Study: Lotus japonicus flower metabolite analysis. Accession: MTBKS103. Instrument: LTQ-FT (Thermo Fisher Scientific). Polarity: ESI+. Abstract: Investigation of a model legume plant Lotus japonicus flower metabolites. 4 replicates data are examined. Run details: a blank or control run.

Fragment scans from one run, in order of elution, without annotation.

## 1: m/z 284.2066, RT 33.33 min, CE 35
240.1250 [10]
239.0718 [100]

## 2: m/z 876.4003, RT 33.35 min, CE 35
859.3445 [87]
857.5084 [78]
855.8512 [100]
848.8208 [71]
831.4762 [41]
830.7189 [50]
829.5673 [72]
828.9374 [48]
761.3560 [67]
745.9619 [64]
743.2159 [81]
708.0673 [64]
684.8867 [98]
460.1288 [67]

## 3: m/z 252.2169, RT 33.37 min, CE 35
210.9821 [5]
208.1144 [9]
207.0540 [100]

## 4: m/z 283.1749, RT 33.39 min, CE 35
239.1111 [100]

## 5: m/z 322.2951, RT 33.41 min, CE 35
304.9730 [56]
303.1150 [25]
301.1948 [16]
287.0184 [36]
282.1122 [41]
281.1878 [55]
278.1451 [24]
277.1015 [55]
276.1673 [20]
275.0709 [25]
268.1958 [100]
266.2797 [18]
249.1772 [16]
190.9007 [31]

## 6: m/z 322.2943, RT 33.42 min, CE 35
307.1545 [11]
306.1484 [13]
304.9632 [48]
303.9866 [40]
303.1380 [44]
287.1707 [25]
285.0575 [12]
282.1606 [26]
280.9281 [39]
280.1589 [47]
277.0269 [81]
274.9414 [25]
268.1189 [100]
149.0830 [14]

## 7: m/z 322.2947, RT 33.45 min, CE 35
305.2276 [51]
304.2769 [43]
303.1293 [78]
287.1821 [36]
282.1971 [31]
281.0466 [85]
279.8885 [75]
278.0887 [26]
277.1068 [100]
275.0884 [53]
268.1315 [33]
266.1962 [38]
190.9531 [24]
156.1727 [29]

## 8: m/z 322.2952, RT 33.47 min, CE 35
307.0415 [22]
305.2532 [34]
285.0396 [34]
282.1845 [93]
281.2796 [31]
279.8610 [69]
277.2313 [76]
276.0491 [36]
275.0081 [80]
268.1838 [100]
249.0135 [45]
246.2981 [23]
191.0031 [25]
149.0013 [53]

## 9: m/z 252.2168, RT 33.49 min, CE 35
211.0603 [8]
208.0887 [8]
207.1219 [100]

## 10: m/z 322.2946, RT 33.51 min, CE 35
305.6869 [18]
304.9661 [51]
303.9657 [15]
302.9775 [37]
286.9239 [18]
282.0922 [23]
281.0273 [65]
276.9355 [49]
275.0960 [13]
268.0516 [100]
262.7627 [14]
260.8782 [13]
249.1659 [21]
190.9934 [15]

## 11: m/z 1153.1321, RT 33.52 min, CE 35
1133.4507 [53]
1099.4156 [100]
1096.5817 [88]
1047.3885 [33]
980.4252 [40]
876.4818 [41]
827.8121 [81]

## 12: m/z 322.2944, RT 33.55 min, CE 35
305.0754 [89]
303.3266 [93]
299.0119 [29]
292.8703 [22]
287.1625 [48]
282.1070 [49]
280.8238 [88]
279.9062 [42]
278.8355 [48]
277.0751 [100]
276.1686 [38]
275.0068 [31]
268.2306 [44]
149.1328 [37]

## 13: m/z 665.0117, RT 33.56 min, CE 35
657.0167 [71]
648.5431 [37]
646.6409 [54]
632.6693 [40]
630.8890 [39]
619.8259 [55]
618.7675 [100]
618.0632 [83]
605.4486 [90]
602.8864 [29]
578.1939 [30]
547.1622 [48]
528.8103 [50]
495.2217 [30]

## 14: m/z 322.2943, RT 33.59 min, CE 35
305.1196 [100]
304.1052 [16]
303.2069 [64]
287.1528 [22]
282.1524 [48]
280.9609 [36]
279.9038 [44]
279.0695 [20]
277.1160 [80]
275.1779 [85]
268.3126 [22]
266.3049 [16]
263.0767 [21]
149.1388 [19]

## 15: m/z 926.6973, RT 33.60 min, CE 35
909.3423 [42]
908.4749 [100]
888.5613 [56]
881.5770 [26]
880.5682 [55]
869.7563 [59]
868.9178 [48]
866.4808 [28]
835.1504 [23]
802.4744 [20]
790.4921 [20]
742.0586 [12]
652.7026 [29]
648.8701 [51]

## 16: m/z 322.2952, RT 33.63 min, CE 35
312.8203 [12]
305.0683 [31]
304.0871 [44]
303.0374 [51]
287.1240 [37]
282.1093 [16]
280.9966 [71]
279.9832 [34]
279.1047 [19]
277.0747 [100]
276.1915 [24]
275.0815 [58]
268.2569 [45]
190.9597 [23]

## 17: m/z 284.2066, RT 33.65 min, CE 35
240.0880 [10]
239.1018 [100]

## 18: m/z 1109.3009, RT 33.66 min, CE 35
1089.4512 [92]
1087.6414 [65]
1063.6442 [41]
1026.6759 [46]
984.8750 [31]
979.6129 [49]
973.2893 [100]
972.5688 [22]
838.3977 [45]
813.1693 [78]
763.9850 [48]
521.2011 [13]

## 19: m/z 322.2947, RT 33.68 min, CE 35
305.1123 [73]
304.2288 [66]
303.0449 [65]
287.2315 [80]
281.9278 [95]
280.9508 [84]
280.2503 [53]
277.1870 [85]
276.2782 [58]
275.1280 [92]
268.2350 [100]
266.2195 [28]
156.1930 [27]
149.1977 [32]

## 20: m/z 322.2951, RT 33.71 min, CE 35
305.1754 [60]
304.0863 [34]
302.9971 [83]
298.0256 [19]
293.2039 [20]
282.0332 [36]
280.8453 [97]
278.2111 [15]
277.1300 [100]
276.1467 [31]
275.0557 [32]
268.1187 [96]
265.1005 [14]
249.1362 [20]

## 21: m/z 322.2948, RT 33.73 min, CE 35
306.2879 [37]
305.0639 [45]
303.2142 [93]
282.2332 [53]
281.0575 [85]
280.0245 [46]
277.2130 [100]
276.0295 [25]
274.9702 [50]
268.0316 [65]
262.1395 [34]
249.0387 [35]
209.2137 [34]
148.9933 [42]

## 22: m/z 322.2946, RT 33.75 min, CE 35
305.1514 [47]
304.2079 [19]
303.1446 [31]
299.8185 [16]
287.1474 [36]
282.2858 [35]
281.0602 [55]
279.8016 [26]
277.0250 [45]
275.2251 [80]
268.2036 [100]
233.0389 [13]
156.1795 [22]
149.0061 [22]

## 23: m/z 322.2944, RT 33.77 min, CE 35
305.1363 [49]
304.1569 [32]
303.1912 [87]
298.8806 [18]
287.1097 [29]
282.0317 [47]
280.9998 [39]
280.0733 [66]
277.0745 [30]
276.2568 [30]
275.1353 [39]
268.0891 [100]
266.2678 [22]
248.8463 [21]

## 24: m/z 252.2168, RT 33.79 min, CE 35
210.9474 [5]
208.0921 [13]
207.0659 [100]

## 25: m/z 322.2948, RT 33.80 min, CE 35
305.0637 [95]
304.0413 [83]
303.0631 [86]
287.2228 [41]
282.1331 [64]
280.9869 [86]
279.9178 [64]
277.1928 [100]
276.0912 [39]
274.9408 [24]
268.0250 [84]
173.1493 [22]
156.0440 [30]
149.0197 [44]

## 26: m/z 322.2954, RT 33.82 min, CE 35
308.1815 [20]
305.0233 [59]
304.0015 [48]
303.0181 [71]
287.0508 [32]
285.1176 [31]
282.1995 [44]
281.0529 [59]
279.8979 [81]
277.1194 [100]
275.0601 [74]
268.1391 [93]
249.2152 [21]
190.8762 [34]

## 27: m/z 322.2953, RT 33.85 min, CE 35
304.9966 [47]
304.3115 [17]
303.1553 [50]
301.0374 [20]
299.8928 [23]
282.1062 [52]
281.0729 [56]
280.0040 [54]
278.2026 [20]
277.0333 [67]
275.0212 [56]
274.0991 [14]
268.2756 [100]
249.1312 [23]

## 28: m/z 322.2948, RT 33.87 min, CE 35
305.2293 [53]
303.1522 [53]
294.3113 [24]
286.9618 [66]
282.2050 [40]
280.9704 [100]
279.9413 [58]
277.1141 [52]
276.2355 [43]
275.1644 [31]
268.3218 [41]
265.2412 [36]
249.2277 [17]
190.9461 [17]

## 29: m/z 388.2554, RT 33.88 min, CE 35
372.1520 [19]
371.1550 [100]

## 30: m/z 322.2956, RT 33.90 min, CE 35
307.2539 [18]
305.2586 [49]
304.0621 [50]
303.1212 [65]
287.2983 [40]
283.1432 [18]
282.0782 [35]
280.9057 [49]
279.7975 [18]
277.1499 [71]
274.9807 [49]
268.3182 [100]
249.0342 [21]
148.9573 [22]

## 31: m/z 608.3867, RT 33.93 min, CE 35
592.1855 [25]
591.2238 [100]
353.0809 [4]
309.0343 [4]

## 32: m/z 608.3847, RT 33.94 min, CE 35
592.2651 [20]
591.1746 [100]

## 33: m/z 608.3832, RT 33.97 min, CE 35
592.2188 [25]
591.1894 [100]
547.1996 [3]

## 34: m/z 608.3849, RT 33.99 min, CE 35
592.3132 [27]
591.1459 [100]
353.1839 [3]

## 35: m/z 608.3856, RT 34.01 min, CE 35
592.2273 [26]
591.1533 [100]

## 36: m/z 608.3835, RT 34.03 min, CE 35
592.2520 [26]
591.1611 [100]

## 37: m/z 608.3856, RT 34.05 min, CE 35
592.2451 [24]
591.1730 [100]
441.0346 [3]
397.0352 [3]
308.9316 [3]

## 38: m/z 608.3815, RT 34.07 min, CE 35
592.2704 [25]
591.1819 [100]
352.9519 [3]
309.0528 [3]

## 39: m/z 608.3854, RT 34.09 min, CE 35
592.2878 [29]
591.1696 [100]
546.8713 [5]
309.1425 [4]

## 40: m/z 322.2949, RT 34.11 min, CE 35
305.2068 [44]
304.2529 [26]
303.2548 [22]
287.1075 [20]
282.1343 [22]
280.9151 [38]
279.7514 [12]
279.0015 [11]
276.9499 [49]
274.9177 [36]
268.1860 [100]
251.2615 [9]
190.8075 [21]
148.9197 [12]

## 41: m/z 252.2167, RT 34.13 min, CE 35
211.0677 [6]
208.1570 [8]
207.0568 [100]

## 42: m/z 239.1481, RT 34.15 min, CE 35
195.1152 [100]
193.1450 [4]
176.9956 [3]
133.0238 [12]
89.0718 [6]

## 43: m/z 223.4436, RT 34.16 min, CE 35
207.0867 [100]

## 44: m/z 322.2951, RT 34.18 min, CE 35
307.1458 [14]
305.3217 [32]
304.2592 [30]
303.1074 [43]
287.3234 [29]
282.2442 [21]
280.9534 [32]
279.9897 [44]
277.1511 [100]
276.0479 [13]
275.0070 [44]
268.0906 [46]
219.0356 [12]
149.1191 [16]

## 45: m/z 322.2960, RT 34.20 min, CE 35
304.8424 [33]
303.1960 [35]
295.0034 [31]
290.9669 [14]
286.9949 [12]
282.1594 [21]
281.2061 [21]
277.0175 [100]
276.2331 [32]
275.2401 [25]
268.2319 [61]
265.2701 [12]
190.9001 [21]
149.0257 [17]

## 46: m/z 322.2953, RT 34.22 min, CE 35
306.7085 [20]
305.0612 [68]
304.0996 [53]
303.0448 [88]
300.2206 [17]
287.1041 [69]
282.0298 [45]
281.0443 [54]
280.1281 [39]
277.0381 [98]
275.0787 [22]
268.2650 [100]
250.1925 [25]
148.9778 [32]

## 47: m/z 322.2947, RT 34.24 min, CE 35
306.3267 [16]
305.1387 [71]
304.1206 [18]
303.2584 [20]
286.9641 [40]
282.1396 [42]
280.9738 [100]
279.7479 [49]
276.8838 [48]
275.0210 [97]
268.3099 [54]
264.8932 [18]
206.9531 [18]
190.9761 [20]

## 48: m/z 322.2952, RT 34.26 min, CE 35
305.0281 [54]
304.1286 [32]
303.0245 [15]
297.9616 [24]
287.1851 [22]
281.9661 [38]
280.7764 [69]
277.9538 [12]
277.1929 [100]
268.2422 [56]
249.1948 [21]
191.0885 [30]
159.1451 [14]
149.9937 [13]

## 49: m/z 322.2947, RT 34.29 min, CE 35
305.1343 [71]
304.3333 [42]
303.3449 [27]
299.8593 [17]
287.1524 [16]
282.1311 [45]
280.8117 [60]
279.8617 [49]
277.0361 [79]
274.9362 [68]
268.1770 [100]
248.8427 [13]
229.1404 [13]
156.0526 [14]

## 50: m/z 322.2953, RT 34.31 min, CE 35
308.2512 [30]
305.0447 [47]
304.1898 [33]
303.2775 [39]
287.0948 [22]
282.0275 [33]
280.9795 [86]
280.0539 [34]
277.0052 [100]
275.0771 [28]
268.1104 [28]
191.1611 [16]
156.1509 [14]
149.0173 [16]

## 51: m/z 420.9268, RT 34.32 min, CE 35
404.8576 [20]
402.9914 [54]
402.2456 [44]
391.7933 [29]
379.7166 [74]
378.4335 [71]
375.2634 [40]
374.3125 [88]
366.0437 [22]
357.2676 [29]
348.1961 [100]
341.9334 [29]
293.2023 [54]
275.0239 [46]

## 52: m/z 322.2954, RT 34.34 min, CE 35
305.1138 [37]
304.3662 [33]
303.2563 [72]
293.1808 [24]
287.1812 [44]
285.2692 [27]
282.2710 [32]
281.0373 [100]
280.0842 [57]
276.7737 [54]
275.0494 [47]
268.0029 [38]
249.1997 [23]
190.8247 [23]

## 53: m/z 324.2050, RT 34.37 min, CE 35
282.9170 [4]
279.1067 [6]
269.2081 [17]
268.1938 [100]
212.1967 [4]

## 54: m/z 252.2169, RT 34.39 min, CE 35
210.9194 [5]
208.0730 [14]
207.1074 [100]

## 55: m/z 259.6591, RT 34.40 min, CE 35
243.0756 [34]
242.1215 [30]
240.9672 [75]
219.0573 [59]
218.1778 [26]
215.2366 [10]
214.1856 [17]
213.1172 [22]
203.0872 [17]
199.1483 [6]
185.9572 [20]
184.9395 [100]
129.0324 [25]
98.0553 [23]

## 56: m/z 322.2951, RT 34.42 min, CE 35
304.9471 [60]
304.0069 [23]
303.1436 [76]
287.2166 [50]
282.1055 [40]
281.0286 [41]
280.0717 [33]
278.1506 [15]
277.1603 [100]
276.0752 [28]
274.9579 [50]
268.1885 [97]
249.2696 [32]
190.9783 [18]

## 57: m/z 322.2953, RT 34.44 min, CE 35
307.0481 [21]
305.0203 [87]
304.1324 [45]
303.1633 [47]
287.2823 [40]
282.1008 [38]
280.9692 [52]
279.8917 [73]
278.9024 [21]
277.0851 [100]
275.2087 [36]
268.1935 [85]
251.1013 [22]
149.1077 [31]

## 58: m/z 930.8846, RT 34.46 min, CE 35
919.7872 [92]
894.9047 [100]
893.5205 [43]
885.4097 [54]
869.0466 [74]
850.5690 [51]
842.9325 [32]
818.4503 [22]
796.3710 [65]
780.5824 [37]
768.6398 [74]
752.5114 [40]
698.5468 [58]
619.2760 [34]

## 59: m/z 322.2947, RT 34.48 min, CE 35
307.1212 [17]
305.1722 [45]
303.2056 [62]
287.0656 [29]
285.3079 [21]
282.1987 [23]
280.9338 [100]
279.9661 [38]
279.1613 [20]
277.1537 [47]
276.1118 [26]
275.0701 [33]
268.1805 [49]
249.1687 [23]

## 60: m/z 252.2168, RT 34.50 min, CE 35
211.0162 [7]
208.2070 [11]
207.1197 [100]

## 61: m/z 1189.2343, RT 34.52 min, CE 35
1172.2419 [32]
1170.3307 [24]
1166.5880 [100]
1121.8264 [25]
950.0012 [44]
916.4810 [58]
654.2468 [44]

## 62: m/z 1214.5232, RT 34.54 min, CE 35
1196.5446 [100]
1195.6525 [54]
1194.5049 [88]
1177.9834 [32]
1168.6555 [48]
1166.4779 [32]
1142.2386 [17]
1133.7231 [25]
984.0876 [21]
881.9978 [36]

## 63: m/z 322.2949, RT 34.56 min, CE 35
304.8397 [58]
304.1619 [27]
303.1180 [31]
300.3121 [15]
285.1099 [19]
282.3162 [30]
280.9270 [53]
279.7743 [63]
276.9973 [100]
276.3324 [24]
275.0860 [40]
268.0120 [27]
265.2672 [28]
249.1340 [15]

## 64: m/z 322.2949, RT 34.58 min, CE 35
304.3015 [48]
303.0563 [62]
287.1834 [28]
286.2990 [27]
280.9749 [100]
279.7983 [64]
277.1783 [86]
276.3347 [30]
275.0139 [25]
268.1340 [70]
265.2149 [41]
261.2744 [28]
231.1108 [25]
191.1014 [30]

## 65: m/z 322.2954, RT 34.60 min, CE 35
305.1574 [69]
304.2922 [45]
303.1183 [56]
296.8370 [16]
287.0932 [31]
282.1768 [71]
280.9754 [33]
280.0510 [27]
276.9514 [57]
275.0908 [70]
268.1901 [100]
233.2107 [14]
148.9844 [14]
136.9298 [13]

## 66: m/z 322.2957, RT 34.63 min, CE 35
304.9739 [42]
304.0917 [30]
303.2062 [56]
282.0068 [66]
280.8878 [42]
279.8336 [69]
277.0963 [100]
275.1212 [48]
273.0800 [26]
268.2607 [65]
239.0179 [25]
217.0802 [21]
190.9178 [41]
149.1324 [22]

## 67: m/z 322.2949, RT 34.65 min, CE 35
305.1249 [55]
304.0263 [39]
303.0879 [94]
287.0696 [30]
282.2811 [29]
281.0170 [73]
279.9499 [45]
277.2089 [82]
276.0683 [36]
268.3329 [100]
266.1204 [31]
249.0443 [24]
191.0195 [25]
149.1722 [27]

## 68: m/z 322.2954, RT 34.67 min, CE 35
305.2006 [47]
304.1223 [18]
303.2224 [57]
285.1534 [21]
282.3138 [16]
279.8962 [46]
278.7936 [16]
278.1757 [19]
277.0931 [83]
274.8654 [29]
268.1826 [100]
249.1102 [14]
221.1329 [15]
149.1193 [18]

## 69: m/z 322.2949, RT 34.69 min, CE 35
307.1124 [50]
305.0826 [93]
304.0316 [60]
302.9871 [91]
286.7714 [26]
282.1287 [52]
281.0460 [34]
280.0907 [37]
278.0679 [19]
277.2385 [100]
276.2105 [21]
275.1310 [35]
268.1677 [31]
205.0627 [18]

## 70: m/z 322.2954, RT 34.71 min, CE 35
305.1282 [39]
304.0569 [28]
303.1958 [58]
282.0581 [31]
281.0797 [42]
280.3387 [36]
277.0965 [52]
276.2396 [20]
274.9944 [32]
268.2556 [100]
265.2211 [21]
251.1288 [21]
248.9814 [37]
191.0102 [21]

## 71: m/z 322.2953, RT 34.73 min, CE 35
305.2681 [43]
303.3259 [80]
293.1131 [14]
287.1176 [23]
284.9055 [13]
282.1691 [18]
280.9977 [41]
280.0075 [23]
277.1880 [100]
267.9645 [50]
251.0477 [14]
249.9414 [12]
176.9523 [13]
156.1604 [18]

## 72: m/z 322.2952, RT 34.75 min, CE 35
307.2024 [25]
305.0961 [91]
303.9912 [25]
303.0302 [90]
287.0897 [48]
285.0851 [34]
281.9259 [62]
280.9234 [98]
279.9844 [55]
277.2856 [46]
275.1278 [64]
268.2945 [100]
259.0987 [25]
149.0267 [40]

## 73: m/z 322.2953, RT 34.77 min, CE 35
305.3675 [50]
303.1123 [99]
287.2498 [44]
281.8268 [61]
280.9112 [83]
279.8438 [73]
277.1289 [100]
276.1002 [50]
275.0909 [37]
268.0711 [91]
249.0195 [51]
226.9872 [17]
208.9740 [25]
190.9068 [23]

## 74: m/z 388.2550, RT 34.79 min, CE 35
372.1580 [16]
371.2135 [100]

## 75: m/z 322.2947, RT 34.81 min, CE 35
305.1855 [62]
304.2156 [37]
303.1744 [50]
299.7750 [24]
299.0158 [26]
295.1714 [24]
287.1253 [36]
280.9078 [56]
280.2623 [33]
277.1276 [100]
276.2755 [41]
275.0531 [80]
265.1118 [26]
249.2289 [32]

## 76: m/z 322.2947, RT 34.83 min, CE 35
304.9241 [34]
303.9072 [55]
303.0371 [52]
287.1207 [36]
285.1001 [28]
281.8707 [29]
280.8772 [58]
279.9192 [27]
279.1483 [32]
277.1762 [97]
275.0668 [97]
268.0694 [100]
263.1153 [27]
190.7995 [46]

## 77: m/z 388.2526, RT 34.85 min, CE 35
372.1720 [13]
371.1735 [100]

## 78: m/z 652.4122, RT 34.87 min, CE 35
636.1290 [25]
635.1440 [100]

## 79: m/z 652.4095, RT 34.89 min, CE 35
636.1970 [29]
635.1560 [100]
591.2896 [3]
546.9897 [3]
353.1582 [3]
309.2155 [4]

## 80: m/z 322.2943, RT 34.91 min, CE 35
304.9936 [53]
304.1912 [36]
303.0607 [100]
293.0530 [14]
287.2605 [30]
280.9162 [29]
280.2189 [45]
277.1274 [43]
276.1628 [20]
275.1284 [40]
269.1765 [20]
267.9652 [22]
191.1961 [16]
149.0885 [18]

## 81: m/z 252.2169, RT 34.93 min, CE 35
211.0831 [6]
208.1906 [10]
207.1114 [100]

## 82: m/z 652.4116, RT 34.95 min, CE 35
636.3369 [30]
635.1727 [100]
634.4892 [6]
591.2917 [4]
547.3158 [3]
353.1577 [4]

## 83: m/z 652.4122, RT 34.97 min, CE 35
636.2955 [29]
635.1612 [100]
591.2931 [3]
265.1434 [3]

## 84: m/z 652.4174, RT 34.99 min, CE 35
636.2463 [20]
635.1494 [100]
606.8330 [4]
591.0828 [5]
547.1801 [5]
397.0979 [5]
353.0414 [5]

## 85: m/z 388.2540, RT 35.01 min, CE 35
372.2337 [15]
371.1772 [100]

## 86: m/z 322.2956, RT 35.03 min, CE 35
305.0223 [30]
304.0965 [38]
303.1603 [55]
300.9762 [26]
287.1696 [56]
282.2124 [34]
281.0952 [100]
279.9873 [60]
277.0975 [56]
274.9955 [47]
268.2476 [39]
266.1622 [23]
249.1076 [26]
148.9716 [24]

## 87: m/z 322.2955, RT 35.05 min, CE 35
305.1695 [47]
304.1004 [49]
303.1558 [70]
287.0123 [22]
285.2614 [16]
282.3303 [24]
280.9937 [38]
279.8898 [42]
277.1030 [80]
276.2034 [17]
275.1396 [38]
268.1968 [100]
260.9856 [19]
249.1945 [19]

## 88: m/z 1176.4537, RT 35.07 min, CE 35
1162.4235 [100]
1139.8405 [23]
1137.8827 [27]
1130.4940 [76]
1128.2435 [21]
1122.5928 [16]
1114.3207 [27]
1113.1669 [33]
1085.7882 [39]
1039.6549 [31]
930.7395 [60]
892.2166 [73]
878.7067 [59]
393.4702 [72]

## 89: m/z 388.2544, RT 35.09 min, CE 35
372.1472 [15]
371.1212 [100]

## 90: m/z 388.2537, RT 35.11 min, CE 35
372.1690 [17]
371.1220 [100]
370.1476 [3]

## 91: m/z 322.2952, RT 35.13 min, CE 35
305.0726 [55]
304.1438 [16]
303.0276 [45]
292.8912 [16]
287.2532 [18]
281.9293 [34]
280.9152 [48]
280.1436 [15]
277.1564 [100]
275.9560 [19]
275.1718 [16]
267.9912 [38]
190.8198 [22]
149.1155 [26]
